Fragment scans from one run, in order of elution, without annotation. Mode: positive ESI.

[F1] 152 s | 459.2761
Top [over 60%]:
263.140 / 360.195
High [25 to 60%]:
169.133
Mid [5 to 25%]:
70.067 / 98.058 / 170.139 / 195.115 / 197.125 / 264.145 / 265.141 / 361.193
Low [up to 5%]:
166.087 / 198.128 / 348.186

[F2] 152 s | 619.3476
Top [over 60%]:
244.168
High [25 to 60%]:
120.083 / 229.150 / 245.134 / 376.168 / 391.227
Mid [5 to 25%]:
104.048 / 126.058 / 201.107 / 217.134 / 226.150 / 356.126 / 358.157 / 488.295

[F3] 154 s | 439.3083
Top [over 60%]:
229.156 / 326.208
High [25 to 60%]:
183.151 / 211.145
Mid [5 to 25%]:
70.066 / 86.096 / 98.060 / 230.159 / 327.211
Low [up to 5%]:
126.057 / 167.150 / 184.157 / 195.112 / 212.148

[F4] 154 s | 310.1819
Top [over 60%]:
244.167
High [25 to 60%]:
217.133
Mid [5 to 25%]:
70.064 / 84.081 / 104.053 / 120.082 / 129.103 / 130.084 / 147.115 / 181.099 / 218.137 / 226.162 / 227.146 / 245.164

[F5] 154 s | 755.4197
Top [over 60%]:
229.156 / 440.251
High [25 to 60%]:
212.105
Mid [5 to 25%]:
167.085 / 184.108 / 226.120 / 230.157 / 309.149 / 316.150 / 355.160 / 413.204 / 423.230 / 441.254 / 527.246

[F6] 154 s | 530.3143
Top [over 60%]:
229.156
Mid [5 to 25%]:
70.066 / 120.080 / 127.090 / 147.076 / 154.092 / 155.081 / 217.133 / 226.106 / 230.159 / 284.103 / 286.175 / 302.147 / 383.226

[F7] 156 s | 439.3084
Top [over 60%]:
229.158 / 326.212
High [25 to 60%]:
183.152 / 211.147
Mid [5 to 25%]:
70.066 / 86.096 / 184.152 / 230.160 / 327.217
Low [up to 5%]:
98.064 / 116.069 / 126.057 / 195.115 / 212.151

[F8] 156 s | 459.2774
Top [over 60%]:
263.142 / 360.194
High [25 to 60%]:
169.135
Mid [5 to 25%]:
70.067 / 126.055 / 195.113 / 197.131 / 264.146 / 361.199
Low [up to 5%]:
98.062 / 120.083 / 229.162 / 265.145 / 348.186

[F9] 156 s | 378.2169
Top [over 60%]:
229.155
High [25 to 60%]:
70.066 / 86.097 / 157.063 / 167.082 / 175.073 / 184.113 / 212.104 / 309.149
Mid [5 to 25%]:
115.052 / 168.089 / 203.069 / 263.139 / 308.158

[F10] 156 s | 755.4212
Top [over 60%]:
212.105 / 229.157 / 440.252
Mid [5 to 25%]:
86.097 / 167.081 / 184.111 / 213.109 / 230.160 / 309.151 / 316.152 / 343.202 / 441.253 / 482.227 / 527.247

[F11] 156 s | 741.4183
Top [over 60%]:
230.117 / 337.228 / 484.296 / 512.286
High [25 to 60%]:
155.081 / 183.149 / 217.137 / 365.220
Mid [5 to 25%]:
229.154 / 252.131 / 302.158 / 338.227 / 440.253 / 594.325

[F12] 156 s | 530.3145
Top [over 60%]:
229.158
High [25 to 60%]:
230.158
Mid [5 to 25%]:
70.066 / 120.083 / 127.087 / 155.082 / 217.139 / 270.142 / 274.157 / 284.133 / 286.176 / 399.194
Low [up to 5%]:
302.149 / 383.232

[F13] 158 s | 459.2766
Top [over 60%]:
263.140 / 360.193
High [25 to 60%]:
169.134
Mid [5 to 25%]:
70.066 / 197.130 / 264.143 / 361.196
Low [up to 5%]:
98.060 / 126.056 / 166.087 / 167.123 / 170.135 / 195.112 / 362.199

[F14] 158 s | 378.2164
Top [over 60%]:
212.105 / 229.158
High [25 to 60%]:
157.060 / 167.083 / 183.147 / 184.110 / 230.159
Mid [5 to 25%]:
86.096 / 120.081 / 195.079 / 201.119 / 218.136 / 264.137 / 309.143

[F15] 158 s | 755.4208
Top [over 60%]:
212.103 / 229.156 / 440.250
Mid [5 to 25%]:
184.110 / 230.161 / 309.149 / 316.149 / 326.171 / 413.208 / 423.225 / 441.254 / 482.222
Low [up to 5%]:
86.098 / 267.133

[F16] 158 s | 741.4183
Top [over 60%]:
230.115 / 337.224
High [25 to 60%]:
155.083 / 183.150 / 252.136 / 365.226 / 484.290 / 512.296
Mid [5 to 25%]:
217.132 / 244.127 / 245.135 / 284.143 / 302.153 / 485.299

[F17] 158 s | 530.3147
Top [over 60%]:
229.156
Mid [5 to 25%]:
120.083 / 127.087 / 155.085 / 183.152 / 217.128 / 230.157 / 284.135 / 286.179 / 383.233
Low [up to 5%]:
236.095 / 302.152 / 443.236 / 527.005

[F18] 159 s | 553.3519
Top [over 60%]:
229.157 / 326.210
Mid [5 to 25%]:
126.058 / 167.120 / 183.144 / 200.141 / 211.142 / 213.091 / 214.107 / 230.160 / 327.211 / 344.180
Low [up to 5%]:
201.146 / 212.135

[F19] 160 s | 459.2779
Top [over 60%]:
263.141 / 360.193
High [25 to 60%]:
169.135
Mid [5 to 25%]:
70.065 / 98.062 / 195.114 / 197.129 / 264.143 / 361.199 / 364.216
Low [up to 5%]:
72.081 / 166.088 / 167.118 / 170.134

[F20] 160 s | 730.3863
Top [over 60%]:
244.168
High [25 to 60%]:
217.133
Mid [5 to 25%]:
129.103 / 147.114 / 215.086 / 226.156 / 245.169 / 340.131 / 487.209 / 488.286
Low [up to 5%]:
130.092 / 257.094 / 391.228 / 459.205

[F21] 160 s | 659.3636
Top [over 60%]:
344.184
High [25 to 60%]:
141.103 / 227.104
Mid [5 to 25%]:
120.080 / 169.097 / 199.108 / 228.103 / 229.128 / 245.116 / 246.126 / 298.150 / 316.166 / 345.191 / 491.247

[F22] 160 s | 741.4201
Top [over 60%]:
230.116 / 512.289
High [25 to 60%]:
155.081 / 183.151 / 217.136 / 245.135 / 252.137 / 302.143 / 337.228 / 365.217 / 484.288
Mid [5 to 25%]:
70.066 / 120.083 / 268.160

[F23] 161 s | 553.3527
Top [over 60%]:
229.153 / 326.208
High [25 to 60%]:
327.213
Mid [5 to 25%]:
70.063 / 183.150 / 200.142 / 201.119 / 211.138 / 230.158 / 244.135 / 328.212 / 344.184 / 439.196 / 440.203

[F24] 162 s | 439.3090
Top [over 60%]:
183.151 / 211.147
Mid [5 to 25%]:
70.065 / 86.097 / 116.071 / 184.154 / 212.147 / 229.156 / 326.207
Low [up to 5%]:
98.060 / 230.156 / 324.225

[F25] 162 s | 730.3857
Top [over 60%]:
244.167
Mid [5 to 25%]:
129.103 / 147.113 / 217.133 / 226.157 / 245.160 / 340.130 / 459.204 / 488.284
Low [up to 5%]:
70.066 / 218.142 / 243.085 / 391.234 / 487.198

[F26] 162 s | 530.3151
Top [over 60%]:
229.156
High [25 to 60%]:
155.083 / 383.226
Mid [5 to 25%]:
120.083 / 127.088 / 217.135 / 230.159 / 245.131 / 284.139 / 286.178 / 302.156 / 384.231 / 393.220
Low [up to 5%]:
183.147

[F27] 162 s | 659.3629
Top [over 60%]:
344.183
High [25 to 60%]:
169.096 / 227.103
Mid [5 to 25%]:
120.083 / 141.101 / 183.114 / 199.111 / 217.136 / 229.120 / 245.128 / 247.129 / 316.167 / 345.185 / 491.248

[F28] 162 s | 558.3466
Top [over 60%]:
263.139 / 360.192
Mid [5 to 25%]:
70.066 / 126.055 / 195.111 / 199.141 / 229.155 / 264.145 / 361.189
Low [up to 5%]:
167.115 / 171.152 / 197.143 / 326.211 / 327.212

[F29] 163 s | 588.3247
Top [over 60%]:
227.105 / 344.182
High [25 to 60%]:
199.108 / 217.135 / 245.131
Mid [5 to 25%]:
70.066 / 120.083 / 211.140 / 213.100 / 228.112 / 230.126 / 247.131 / 345.186 / 491.225

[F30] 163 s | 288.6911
Top [over 60%]:
110.072 / 178.137 / 223.158
Mid [5 to 25%]:
70.066 / 83.060 / 84.079 / 104.941 / 116.073 / 160.074 / 179.137 / 194.121 / 211.059 / 251.151 / 270.190

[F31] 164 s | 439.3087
Top [over 60%]:
183.151 / 211.147
Mid [5 to 25%]:
70.066 / 86.096 / 116.072 / 184.153 / 212.148 / 229.157 / 324.233 / 326.208
Low [up to 5%]:
98.059 / 126.057 / 230.160 / 255.171

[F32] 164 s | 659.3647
Top [over 60%]:
344.184
High [25 to 60%]:
227.105
Mid [5 to 25%]:
120.083 / 141.104 / 169.097 / 199.109 / 217.136 / 229.120 / 245.128 / 247.130 / 316.166 / 345.186 / 491.249
Low [up to 5%]:
298.156

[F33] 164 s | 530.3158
Top [over 60%]:
229.156
High [25 to 60%]:
155.081 / 383.229
Mid [5 to 25%]:
120.082 / 127.089 / 217.134 / 230.158 / 245.126 / 286.180 / 302.154 / 393.211
Low [up to 5%]:
218.142 / 270.148 / 287.177

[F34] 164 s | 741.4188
Top [over 60%]:
230.115
High [25 to 60%]:
155.083 / 183.149 / 337.223 / 365.220 / 484.295 / 512.288 / 513.286
Mid [5 to 25%]:
231.118 / 245.131 / 252.137 / 302.150 / 485.303 / 594.326

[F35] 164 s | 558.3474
Top [over 60%]:
263.141 / 360.195
Mid [5 to 25%]:
70.065 / 171.148 / 195.113 / 229.156 / 264.146 / 361.196
Low [up to 5%]:
166.084 / 167.114 / 199.145 / 265.144 / 340.190 / 362.200

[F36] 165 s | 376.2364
Top [over 60%]:
229.155
High [25 to 60%]:
120.079
Mid [5 to 25%]:
70.066 / 86.096 / 131.051 / 169.134 / 181.127 / 183.148 / 200.102 / 230.159 / 238.117 / 245.126 / 263.137 / 325.803

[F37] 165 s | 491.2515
Top [over 60%]:
217.137 / 263.144
High [25 to 60%]:
181.097 / 201.108 / 229.109 / 245.132 / 376.169
Mid [5 to 25%]:
116.074 / 120.085 / 136.077 / 218.141 / 264.142 / 328.158 / 360.197

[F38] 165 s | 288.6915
Top [over 60%]:
110.071 / 178.131
High [25 to 60%]:
223.156
Mid [5 to 25%]:
107.061 / 116.077 / 125.107 / 131.058 / 132.038 / 157.081 / 161.116 / 185.100 / 191.064 / 206.130 / 224.164

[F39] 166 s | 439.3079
Top [over 60%]:
183.150 / 211.146
Mid [5 to 25%]:
70.068 / 86.097 / 116.071 / 184.152 / 212.150 / 229.156 / 326.211
Low [up to 5%]:
126.056 / 226.163 / 230.156 / 324.226 / 327.212

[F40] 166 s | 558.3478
Top [over 60%]:
263.140 / 360.193
Mid [5 to 25%]:
126.058 / 264.145 / 361.197
Low [up to 5%]:
70.072 / 98.059 / 166.087 / 171.152 / 199.145 / 213.128 / 362.201

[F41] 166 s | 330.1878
Top [over 60%]:
169.096
High [25 to 60%]:
70.065 / 72.081 / 84.044 / 120.081 / 141.102 / 217.134 / 245.134 / 270.161 / 298.155
Mid [5 to 25%]:
172.048 / 183.115 / 299.159 / 316.170

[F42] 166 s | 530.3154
Top [over 60%]:
229.156
High [25 to 60%]:
155.082
Mid [5 to 25%]:
70.066 / 120.082 / 127.088 / 217.136 / 230.157 / 245.127 / 284.144 / 286.174 / 383.232 / 399.205
Low [up to 5%]:
156.082 / 384.228

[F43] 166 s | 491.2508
Top [over 60%]:
201.104 / 217.137 / 245.128 / 263.141 / 376.165
High [25 to 60%]:
104.053 / 116.076 / 120.081 / 218.144 / 229.099
Mid [5 to 25%]:
70.067 / 181.096 / 226.115 / 328.170

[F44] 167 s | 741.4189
Top [over 60%]:
230.114
High [25 to 60%]:
155.082 / 183.151 / 484.295 / 512.282 / 513.289
Mid [5 to 25%]:
120.083 / 211.142 / 231.115 / 314.186 / 337.228 / 358.210 / 365.221 / 366.228

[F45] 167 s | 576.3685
Top [over 60%]:
223.156 / 251.153
High [25 to 60%]:
183.150 / 211.148
Mid [5 to 25%]:
110.072 / 116.078 / 178.134 / 212.147 / 215.132 / 217.130 / 229.154 / 245.128 / 326.219 / 345.182

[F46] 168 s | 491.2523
Top [over 60%]:
217.133 / 376.173
High [25 to 60%]:
104.054 / 120.083 / 201.104 / 245.129 / 263.138
Mid [5 to 25%]:
70.065 / 116.073 / 173.108 / 181.096 / 229.104 / 230.108 / 377.172

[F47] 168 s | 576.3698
Top [over 60%]:
183.149 / 211.144 / 223.157 / 251.152
High [25 to 60%]:
110.076 / 178.137 / 229.157 / 252.157 / 326.214
Mid [5 to 25%]:
116.073 / 120.083 / 433.273 / 461.284 / 462.299

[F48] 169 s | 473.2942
Top [over 60%]:
229.157
High [25 to 60%]:
183.150 / 217.134 / 230.158 / 245.131
Mid [5 to 25%]:
213.118 / 218.134 / 247.045 / 263.139 / 270.064 / 372.881 / 398.908 / 400.667 / 438.187

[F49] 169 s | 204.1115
Top [over 60%]:
159.068
High [25 to 60%]:
160.074
Mid [5 to 25%]:
104.042 / 116.046 / 130.060 / 133.978 / 143.077 / 144.043 / 158.063 / 162.056 / 172.075 / 173.076 / 186.093 / 202.128

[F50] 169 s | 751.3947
Top [over 60%]:
261.123 / 263.141 / 489.233
High [25 to 60%]:
197.129 / 326.179 / 490.235
Mid [5 to 25%]:
136.076 / 166.085 / 169.134 / 233.128 / 264.141 / 360.190 / 392.181 / 461.241

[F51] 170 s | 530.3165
Top [over 60%]:
229.157
High [25 to 60%]:
155.083
Mid [5 to 25%]:
70.067 / 120.081 / 127.087 / 217.136 / 230.160 / 284.141 / 286.178 / 302.155 / 383.227
Low [up to 5%]:
183.148 / 245.132 / 274.156

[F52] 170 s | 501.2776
Top [over 60%]:
230.114
High [25 to 60%]:
155.082 / 183.146 / 217.134 / 229.101
Mid [5 to 25%]:
136.077 / 184.078 / 213.091 / 233.131 / 240.172 / 245.132 / 252.135 / 337.229 / 365.218

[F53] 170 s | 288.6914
Top [over 60%]:
110.072
High [25 to 60%]:
70.065 / 116.073 / 178.135 / 223.155 / 224.162 / 251.149
Mid [5 to 25%]:
84.080 / 95.059 / 108.059 / 111.068 / 112.077 / 123.063 / 181.113

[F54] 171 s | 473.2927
Top [over 60%]:
229.155
High [25 to 60%]:
217.135
Mid [5 to 25%]:
70.066 / 120.079 / 181.133 / 183.146 / 215.144 / 218.136 / 230.161 / 244.164 / 253.190 / 263.141 / 360.179 / 447.158

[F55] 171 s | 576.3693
Top [over 60%]:
183.152 / 211.148 / 223.158 / 251.150
High [25 to 60%]:
326.214
Mid [5 to 25%]:
110.073 / 166.064 / 178.137 / 212.153 / 217.134 / 224.156 / 229.159 / 341.144 / 461.283

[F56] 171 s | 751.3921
Top [over 60%]:
263.140 / 489.234
High [25 to 60%]:
166.088 / 169.134 / 197.135 / 209.090 / 233.133 / 261.127 / 262.124 / 326.172 / 360.192
Mid [5 to 25%]:
136.079 / 461.241 / 490.232

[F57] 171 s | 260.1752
Top [over 60%]:
175.065
High [25 to 60%]:
118.066 / 147.067 / 159.076 / 162.060 / 176.066 / 186.093 / 187.094
Mid [5 to 25%]:
152.144 / 154.076 / 172.065 / 174.919 / 185.138 / 242.154

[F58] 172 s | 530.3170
Top [over 60%]:
229.158
High [25 to 60%]:
155.083
Mid [5 to 25%]:
127.088 / 230.160 / 284.142
Low [up to 5%]:
70.065 / 120.082 / 156.086 / 217.134 / 245.129 / 274.155 / 302.152 / 376.226 / 383.228

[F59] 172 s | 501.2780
Top [over 60%]:
230.114
High [25 to 60%]:
183.151 / 233.131 / 337.224
Mid [5 to 25%]:
70.065 / 136.079 / 155.080 / 213.088 / 217.136 / 240.172 / 245.129 / 261.124 / 365.224 / 408.190

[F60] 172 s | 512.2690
Top [over 60%]:
136.077
High [25 to 60%]:
147.051 / 217.135 / 230.120 / 261.131 / 359.215 / 373.216
Mid [5 to 25%]:
98.090 / 117.071 / 289.010 / 302.155 / 338.254 / 369.174 / 502.262

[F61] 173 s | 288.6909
Top [over 60%]:
110.073
High [25 to 60%]:
178.135 / 223.158
Mid [5 to 25%]:
81.045 / 83.060 / 86.096 / 93.044 / 111.074 / 116.072 / 166.059 / 172.082 / 194.063 / 224.165 / 251.151

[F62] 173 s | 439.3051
Top [over 60%]:
183.151 / 229.156 / 326.208
High [25 to 60%]:
211.143
Mid [5 to 25%]:
86.095 / 98.068 / 153.089 / 209.128 / 217.140 / 240.148 / 303.123 / 327.214 / 328.202 / 395.302

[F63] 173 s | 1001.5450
Top [over 60%]:
230.114 / 337.227 / 365.217
High [25 to 60%]:
252.137 / 594.324
Mid [5 to 25%]:
120.084 / 183.151 / 233.130 / 261.125 / 338.225 / 366.223 / 408.199 / 562.276 / 772.392

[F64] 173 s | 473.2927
Top [over 60%]:
217.135 / 229.155
Mid [5 to 25%]:
120.083 / 174.086 / 230.155 / 231.117 / 242.087 / 245.118 / 263.141 / 308.182 / 324.161 / 326.207 / 336.217 / 376.225

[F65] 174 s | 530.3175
Top [over 60%]:
229.158
High [25 to 60%]:
155.084
Mid [5 to 25%]:
70.066 / 120.084 / 127.089 / 230.159 / 284.142
Low [up to 5%]:
183.151 / 217.135 / 245.132 / 274.156 / 302.154 / 376.228

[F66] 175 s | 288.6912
Top [over 60%]:
110.074 / 178.133 / 223.156
High [25 to 60%]:
95.059
Mid [5 to 25%]:
70.065 / 111.081 / 112.091 / 116.078 / 138.071 / 199.094 / 207.133 / 222.155 / 233.137 / 251.143

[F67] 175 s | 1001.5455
Top [over 60%]:
230.115 / 337.226 / 365.219 / 594.324
High [25 to 60%]:
155.083 / 183.152 / 261.126
Mid [5 to 25%]:
233.129 / 245.127 / 252.132 / 338.229 / 366.219 / 505.247 / 772.409

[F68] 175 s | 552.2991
Top [over 60%]:
229.158 / 439.200
High [25 to 60%]:
223.154 / 342.148 / 440.196
Mid [5 to 25%]:
127.083 / 155.154 / 178.137 / 211.137 / 281.196 / 287.073 / 306.126 / 324.228 / 344.176

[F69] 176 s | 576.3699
Top [over 60%]:
211.145 / 223.158 / 251.150
High [25 to 60%]:
116.073 / 178.136 / 183.149 / 229.158 / 326.207
Mid [5 to 25%]:
86.102 / 136.074 / 211.233 / 224.160 / 461.297 / 574.271

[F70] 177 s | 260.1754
Top [over 60%]:
175.065
High [25 to 60%]:
147.068 / 159.070 / 172.073 / 188.069
Mid [5 to 25%]:
151.045 / 160.062 / 162.052 / 171.063 / 173.081 / 176.008 / 176.063 / 186.091 / 258.153

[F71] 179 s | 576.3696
Top [over 60%]:
211.145 / 223.157 / 326.203
High [25 to 60%]:
178.137 / 183.151 / 251.151
Mid [5 to 25%]:
110.072 / 184.151 / 212.143 / 224.158 / 229.162 / 252.152 / 366.240 / 419.262

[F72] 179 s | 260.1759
Top [over 60%]:
159.067 / 172.073 / 175.067
High [25 to 60%]:
118.066 / 146.061 / 162.058 / 173.078 / 176.065 / 186.091 / 200.111
Mid [5 to 25%]:
103.095 / 113.031 / 121.077 / 133.050

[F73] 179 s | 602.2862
Top [over 60%]:
217.133
High [25 to 60%]:
245.128 / 340.135
Mid [5 to 25%]:
116.071 / 218.138 / 257.097 / 263.138 / 264.137 / 341.137 / 360.197 / 460.210
Low [up to 5%]:
243.078 / 312.145 / 342.146

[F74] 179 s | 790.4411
Top [over 60%]:
229.153 / 383.228
High [25 to 60%]:
286.175
Mid [5 to 25%]:
120.085 / 155.080 / 217.129 / 230.152 / 233.125 / 234.131 / 261.123 / 384.235 / 408.191 / 530.297 / 627.335

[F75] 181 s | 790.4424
Top [over 60%]:
383.231
High [25 to 60%]:
229.157
Mid [5 to 25%]:
120.085 / 155.083 / 217.135 / 233.130 / 245.129 / 261.127 / 286.183 / 384.233 / 390.177 / 408.192 / 530.298 / 562.267

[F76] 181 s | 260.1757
Top [over 60%]:
159.071 / 175.064
High [25 to 60%]:
147.069 / 186.087 / 188.070
Mid [5 to 25%]:
93.044 / 104.048 / 146.050 / 158.062 / 162.053 / 172.077 / 176.067 / 202.091 / 258.132

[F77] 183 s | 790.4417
Top [over 60%]:
383.229
High [25 to 60%]:
229.156
Mid [5 to 25%]:
136.076 / 155.081 / 183.149 / 230.158 / 233.129 / 245.130 / 261.123 / 286.177 / 384.233 / 399.198 / 408.190 / 530.299

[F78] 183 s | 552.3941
Top [over 60%]:
211.144 / 229.156
High [25 to 60%]:
183.151
Mid [5 to 25%]:
86.097 / 212.150 / 230.155 / 324.227
Low [up to 5%]:
70.062 / 126.058 / 252.136 / 255.178 / 293.098 / 306.218 / 439.291

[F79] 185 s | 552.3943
Top [over 60%]:
229.157
High [25 to 60%]:
183.149 / 211.147
Mid [5 to 25%]:
212.149 / 230.165 / 324.230 / 342.239
Low [up to 5%]:
86.099 / 126.058 / 129.103 / 138.134 / 308.193 / 421.282 / 439.279

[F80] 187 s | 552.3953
Top [over 60%]:
229.156
High [25 to 60%]:
183.150 / 211.144
Mid [5 to 25%]:
86.098 / 212.153 / 230.156 / 231.165 / 324.231 / 342.241 / 439.297
Low [up to 5%]:
184.154 / 296.224 / 306.221 / 308.210

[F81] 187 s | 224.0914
Top [over 60%]:
179.062
High [25 to 60%]:
207.056
Mid [5 to 25%]:
152.050 / 170.056 / 180.063 / 181.075 / 208.063
Low [up to 5%]:
130.046 / 153.048 / 157.969 / 182.078 / 195.076 / 196.086 / 197.064

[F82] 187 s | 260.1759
Top [over 60%]:
159.067 / 175.064
High [25 to 60%]:
147.067 / 186.092 / 188.076 / 189.078
Mid [5 to 25%]:
146.062 / 160.075 / 162.055 / 163.064 / 176.070 / 187.106 / 200.114 / 258.154

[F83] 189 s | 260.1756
Top [over 60%]:
159.070 / 175.064
Mid [5 to 25%]:
144.049 / 146.063 / 147.067 / 160.075 / 162.059 / 172.076 / 173.078 / 176.067 / 186.086 / 188.075 / 189.079 / 242.159

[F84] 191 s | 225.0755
Top [over 60%]:
179.060 / 207.057
High [25 to 60%]:
178.034 / 180.058
Mid [5 to 25%]:
102.030 / 120.048 / 121.049 / 130.039 / 152.049 / 170.072 / 170.963 / 171.055 / 197.067 / 208.063

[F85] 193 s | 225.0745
Top [over 60%]:
179.061 / 207.056
High [25 to 60%]:
180.064
Mid [5 to 25%]:
120.048 / 152.057 / 178.035 / 208.066
Low [up to 5%]:
92.056 / 146.065 / 150.036 / 153.046 / 181.099 / 184.072

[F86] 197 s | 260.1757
Top [over 60%]:
175.063
High [25 to 60%]:
159.070
Mid [5 to 25%]:
146.061 / 147.066 / 158.060 / 160.071 / 162.058 / 172.078 / 176.067 / 186.088 / 189.076
Low [up to 5%]:
173.082 / 184.079 / 187.095

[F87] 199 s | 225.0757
Top [over 60%]:
179.061
High [25 to 60%]:
180.064 / 207.055
Mid [5 to 25%]:
152.050 / 153.049 / 154.048 / 159.068 / 170.058 / 178.030 / 197.066 / 208.062
Low [up to 5%]:
80.896 / 198.079 / 205.019

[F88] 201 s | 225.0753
Top [over 60%]:
179.061 / 207.056
High [25 to 60%]:
180.065
Mid [5 to 25%]:
152.047 / 197.070 / 208.059
Low [up to 5%]:
129.046 / 153.047 / 154.049 / 167.093 / 170.059 / 171.048 / 181.073 / 198.070

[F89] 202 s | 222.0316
Top [over 60%]:
179.062 / 207.057
Mid [5 to 25%]:
98.058 / 152.049 / 153.049 / 171.058 / 176.017 / 177.075 / 180.056 / 197.071 / 222.032

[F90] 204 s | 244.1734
Top [over 60%]:
159.071 / 244.170
High [25 to 60%]:
172.074
Mid [5 to 25%]:
130.068 / 150.974 / 160.075 / 162.052 / 173.086 / 175.066 / 184.072 / 185.087 / 200.102 / 210.087 / 242.176

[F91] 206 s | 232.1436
Top [over 60%]:
159.069
High [25 to 60%]:
162.055 / 172.072 / 175.061 / 186.091
Mid [5 to 25%]:
119.072 / 130.065 / 144.048 / 147.067 / 158.063 / 160.072 / 163.056 / 173.085 / 188.080

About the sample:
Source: Pseudomonas aeruginosa
Acquired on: microTOF LC
This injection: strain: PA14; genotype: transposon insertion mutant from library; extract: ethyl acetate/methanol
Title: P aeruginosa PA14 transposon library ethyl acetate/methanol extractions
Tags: proteomics
